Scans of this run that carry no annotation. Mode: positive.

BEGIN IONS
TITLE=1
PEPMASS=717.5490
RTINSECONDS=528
117.084 5
139.108 6
274.236 5
283.271 6
293.176 8
373.778 6
438.253 5
565.387 6
713.513 39
714.519 129
715.528 42
717.548 999
END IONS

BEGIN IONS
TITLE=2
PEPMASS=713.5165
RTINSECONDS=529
81.069 17
85.103 17
89.059 34
141.962 15
145.102 17
177.115 40
182.087 15
192.130 24
210.968 15
233.178 16
285.852 15
369.359 20
441.221 15
448.296 15
458.267 18
513.323 16
513.351 17
514.337 16
626.899 15
642.490 23
709.451 17
709.987 15
710.480 37
710.534 26
711.460 17
711.518 32
711.569 20
713.519 999
END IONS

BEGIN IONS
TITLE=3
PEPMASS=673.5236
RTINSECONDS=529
177.126 6
177.167 7
245.137 6
282.278 6
473.283 6
515.870 5
669.463 5
669.972 10
670.480 9
671.501 30
673.523 999
END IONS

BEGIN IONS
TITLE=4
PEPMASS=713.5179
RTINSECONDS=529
87.032 5
117.091 7
133.083 6
227.209 6
330.882 7
337.212 5
399.207 6
513.332 9
695.567 7
710.925 6
711.483 8
711.543 8
711.865 6
713.518 999
END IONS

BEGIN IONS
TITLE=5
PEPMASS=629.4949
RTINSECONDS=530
117.092 22
141.084 13
147.121 17
177.146 18
193.140 12
197.004 13
215.164 16
218.113 12
261.176 14
274.040 12
280.263 15
306.220 18
310.304 30
323.300 26
328.264 16
411.363 32
412.367 14
523.369 13
562.040 12
599.480 12
608.613 13
626.131 16
626.450 20
627.225 12
627.477 119
627.565 16
627.662 23
629.496 999
END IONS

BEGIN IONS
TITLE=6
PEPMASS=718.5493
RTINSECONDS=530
117.090 53
287.154 59
350.313 48
714.419 45
714.456 45
714.526 569
715.525 999
715.826 45
716.166 50
716.464 54
716.528 297
718.551 664
END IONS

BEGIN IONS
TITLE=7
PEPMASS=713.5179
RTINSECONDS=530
227.200 6
228.204 6
513.337 11
711.504 7
713.518 999
END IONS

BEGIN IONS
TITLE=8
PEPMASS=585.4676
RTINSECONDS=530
83.083 24
99.117 22
122.102 21
125.001 28
125.134 21
157.100 21
175.148 20
185.214 18
209.140 20
224.916 20
282.283 42
350.216 26
351.221 36
353.233 25
411.365 209
411.460 20
412.350 44
423.362 20
447.294 22
475.179 26
495.815 22
506.338 21
555.427 33
558.016 27
582.265 31
583.460 38
583.543 20
585.469 999
END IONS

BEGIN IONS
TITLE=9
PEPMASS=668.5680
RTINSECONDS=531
137.098 206
166.127 246
244.166 309
282.288 214
339.132 389
355.208 278
369.351 206
391.291 246
397.289 206
406.171 214
413.251 238
563.384 222
589.460 222
607.519 396
654.602 270
662.453 396
664.939 404
665.427 840
665.495 484
665.565 317
665.769 293
665.809 254
666.420 278
666.469 301
666.519 293
666.562 262
666.948 278
668.564 999
END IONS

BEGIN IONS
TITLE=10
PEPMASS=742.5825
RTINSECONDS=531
149.044 83
207.032 57
221.087 61
239.097 66
245.228 41
250.251 109
262.253 999
263.257 152
280.261 138
281.051 151
299.061 190
300.060 43
341.018 55
359.026 84
415.029 57
503.108 146
544.503 133
545.509 68
546.527 42
562.460 50
562.524 373
563.525 212
724.570 382
725.579 264
726.591 69
739.546 44
740.481 45
END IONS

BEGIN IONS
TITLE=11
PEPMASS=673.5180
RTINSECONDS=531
89.057 18
121.099 18
125.103 15
127.111 18
142.127 15
180.114 20
199.173 17
226.190 18
280.976 18
281.294 15
282.279 30
296.260 20
347.200 15
358.755 16
451.375 22
460.678 18
585.426 15
599.386 20
619.894 17
641.941 16
655.557 17
663.856 20
666.741 15
669.950 47
670.497 133
671.344 20
671.508 94
673.524 999
END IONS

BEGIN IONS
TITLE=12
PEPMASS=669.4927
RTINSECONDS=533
89.059 8
112.048 6
155.083 6
203.892 5
239.095 5
264.264 11
275.189 6
277.211 9
280.209 7
282.285 6
378.315 5
393.245 6
395.388 6
420.365 6
469.311 15
504.402 6
515.844 5
577.370 6
599.124 7
619.913 7
665.737 6
666.432 9
666.694 6
666.948 7
667.422 6
667.505 17
667.958 6
669.491 999
END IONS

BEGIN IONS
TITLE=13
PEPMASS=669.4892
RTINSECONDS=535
111.112 19
113.133 20
127.148 21
132.099 28
133.084 24
137.107 21
150.099 22
179.104 22
227.132 24
245.126 24
261.126 20
282.281 24
308.997 20
335.112 21
337.209 24
405.260 20
433.258 22
590.362 25
614.754 24
648.575 20
665.912 21
666.449 43
666.616 20
666.708 24
666.942 24
667.529 52
667.966 21
669.491 999
END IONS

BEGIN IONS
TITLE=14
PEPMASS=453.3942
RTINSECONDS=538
137.040 45
164.073 32
165.050 53
191.170 29
201.110 35
203.176 40
213.200 25
216.199 29
226.211 72
231.010 37
231.069 62
244.222 37
255.262 35
267.208 27
279.297 43
282.178 46
282.282 41
286.814 29
305.738 29
309.331 43
312.972 25
315.192 45
415.407 32
450.360 32
451.208 27
451.391 38
451.439 30
453.390 999
END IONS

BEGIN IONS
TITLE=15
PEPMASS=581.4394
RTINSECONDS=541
97.103 41
107.087 23
121.096 25
127.003 31
149.947 22
161.135 32
177.107 27
227.204 24
232.096 30
240.222 28
267.951 23
282.278 26
298.307 22
311.293 29
313.280 26
314.287 25
323.228 25
329.947 22
393.966 24
441.267 27
558.015 34
565.531 22
578.429 28
578.584 23
579.423 34
579.469 32
579.510 36
581.438 999
END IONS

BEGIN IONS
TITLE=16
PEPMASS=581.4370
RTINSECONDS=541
113.064 59
133.087 49
149.109 47
177.108 59
184.215 45
194.160 47
219.174 55
264.250 49
280.282 51
282.274 53
285.049 45
295.274 49
328.260 47
351.959 61
352.024 53
393.967 66
416.761 51
431.343 59
496.342 47
525.407 49
558.002 76
564.556 49
578.513 47
578.565 170
578.680 53
579.470 61
579.551 93
581.438 999
END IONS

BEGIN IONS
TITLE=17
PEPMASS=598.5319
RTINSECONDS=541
81.032 143
102.064 48
117.091 93
118.093 55
121.099 48
139.090 60
145.105 48
156.117 110
191.015 57
215.818 60
234.170 50
245.077 58
282.268 55
316.819 48
317.169 108
340.732 62
343.338 67
394.343 179
398.270 55
411.358 999
411.436 48
412.362 246
440.465 55
447.291 46
467.808 62
563.385 110
595.488 77
598.540 131
END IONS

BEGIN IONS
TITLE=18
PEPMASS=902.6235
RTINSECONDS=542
175.131 36
220.887 41
221.229 33
239.061 33
240.169 44
257.149 38
283.263 33
326.967 39
348.236 35
354.339 47
365.115 55
447.303 33
466.431 39
501.292 36
646.326 33
655.072 35
676.979 35
687.241 33
706.995 55
737.498 43
752.574 33
753.521 49
771.098 51
790.845 58
894.130 44
899.641 44
900.644 82
902.624 999
END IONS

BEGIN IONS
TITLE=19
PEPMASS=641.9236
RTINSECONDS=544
117.093 459
137.105 192
138.108 155
163.134 160
175.134 337
200.987 134
206.156 150
218.072 198
233.174 198
245.219 150
272.153 288
307.234 134
309.881 176
326.220 144
347.158 144
358.242 150
365.183 144
375.232 139
379.157 134
616.453 139
638.281 171
638.413 182
638.514 192
638.672 294
639.413 262
639.473 369
639.957 283
641.926 999
END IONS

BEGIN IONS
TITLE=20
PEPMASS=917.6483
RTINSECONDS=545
181.124 62
235.148 62
248.917 85
255.305 55
258.161 90
260.244 55
268.078 60
321.967 57
387.232 53
452.958 60
544.365 69
603.366 67
657.354 62
661.389 55
677.978 69
679.011 55
683.476 62
790.000 55
834.846 67
867.565 57
911.611 62
913.680 94
913.715 101
914.675 99
915.414 73
915.679 83
915.978 71
917.650 999
END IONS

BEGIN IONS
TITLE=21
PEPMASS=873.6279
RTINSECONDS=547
123.042 50
157.015 31
183.098 23
217.160 24
223.145 32
235.083 29
249.172 43
275.243 32
309.191 25
347.186 26
365.199 24
381.342 37
457.182 31
532.024 30
586.523 33
645.457 26
670.955 23
710.595 26
803.446 29
814.196 30
814.534 63
815.560 24
818.023 32
861.516 26
869.611 57
870.759 32
871.607 48
873.626 999
END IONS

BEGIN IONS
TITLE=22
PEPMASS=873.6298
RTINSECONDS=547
112.093 38
117.094 29
157.121 29
173.073 26
189.130 29
208.974 25
233.113 34
261.148 37
265.103 27
281.173 30
300.204 37
329.163 29
349.188 30
429.099 25
433.943 37
491.842 29
576.428 27
644.675 34
670.461 33
676.573 25
705.041 25
747.975 40
785.533 31
828.262 27
841.726 27
870.352 27
872.094 32
873.632 999
END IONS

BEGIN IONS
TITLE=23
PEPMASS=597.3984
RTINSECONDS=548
135.091 88
143.073 88
165.952 101
192.120 76
209.079 82
234.185 85
283.263 95
289.114 91
289.153 85
302.212 95
311.166 85
327.210 104
335.211 98
340.234 101
348.183 76
394.376 76
414.401 79
422.324 79
556.427 98
557.536 76
567.318 95
589.530 85
593.958 126
594.376 113
594.488 82
595.429 230
595.496 186
597.398 999
END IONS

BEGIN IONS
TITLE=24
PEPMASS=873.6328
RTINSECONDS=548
129.935 77
131.087 68
176.138 88
231.157 68
237.147 97
246.105 80
251.137 85
311.110 63
360.250 63
363.244 108
424.997 71
461.367 65
559.381 74
590.063 102
645.456 77
655.893 85
706.364 74
706.595 68
707.471 65
772.129 68
792.346 68
814.357 91
815.518 80
869.646 85
869.893 80
870.089 80
871.648 80
873.628 999
END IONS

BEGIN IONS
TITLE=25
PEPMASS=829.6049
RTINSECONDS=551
113.133 30
179.126 30
185.123 36
188.068 28
269.250 49
327.127 29
382.270 65
401.315 34
439.322 31
469.766 34
473.340 46
481.388 36
525.382 33
547.366 33
573.885 31
627.422 36
630.619 45
666.865 30
692.959 40
746.038 41
764.436 37
770.165 36
770.833 29
775.342 32
792.967 39
825.650 77
825.724 30
829.605 999
END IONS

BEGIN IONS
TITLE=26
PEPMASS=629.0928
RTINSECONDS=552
117.088 86
137.108 86
165.090 108
193.082 65
206.138 77
230.036 74
233.020 83
272.215 89
280.259 114
289.029 86
302.200 68
343.209 74
345.178 74
369.314 108
406.359 65
407.300 86
419.333 74
460.932 86
499.287 65
554.875 77
556.329 86
625.475 65
626.509 89
626.593 65
627.276 65
627.478 68
627.534 117
629.094 999
END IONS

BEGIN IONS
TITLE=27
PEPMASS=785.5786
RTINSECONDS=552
87.044 42
99.079 31
137.102 47
173.076 29
179.125 28
215.151 38
221.114 42
234.838 40
269.273 28
293.225 28
326.810 36
391.309 32
395.229 31
402.770 31
429.274 45
449.370 31
617.777 32
619.595 39
637.422 29
730.419 35
742.249 35
746.387 29
781.335 32
781.530 54
782.616 38
783.546 45
783.586 59
785.576 999
END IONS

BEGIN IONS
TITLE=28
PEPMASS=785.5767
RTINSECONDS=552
101.092 27
109.098 18
131.076 18
133.085 15
159.115 18
173.076 23
173.114 20
193.209 15
198.141 20
233.170 15
315.145 15
347.161 15
467.416 25
489.996 22
505.354 15
517.321 17
534.310 18
578.510 17
607.412 15
630.422 28
729.823 15
761.755 21
769.575 16
770.862 23
781.992 24
783.566 44
783.998 22
785.573 999
END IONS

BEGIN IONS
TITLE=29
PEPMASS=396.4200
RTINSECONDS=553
81.072 116
112.116 58
113.071 145
121.101 84
130.094 112
131.078 135
137.018 61
142.073 96
147.115 61
165.161 67
172.165 96
180.093 67
199.149 61
223.130 64
228.212 74
256.260 51
308.289 55
309.143 77
327.307 58
329.327 77
351.176 71
356.148 77
368.729 58
394.207 103
394.348 64
396.419 999
END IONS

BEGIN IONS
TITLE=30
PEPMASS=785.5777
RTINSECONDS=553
81.031 19
111.068 15
117.088 49
134.088 16
173.095 16
195.802 19
204.139 17
225.076 16
227.137 16
263.172 17
278.190 17
317.889 19
414.769 19
465.350 19
508.994 16
585.390 20
672.421 19
683.856 15
726.130 16
726.487 42
766.496 21
771.642 17
781.629 27
782.183 16
782.626 26
783.573 20
783.610 32
785.576 999
END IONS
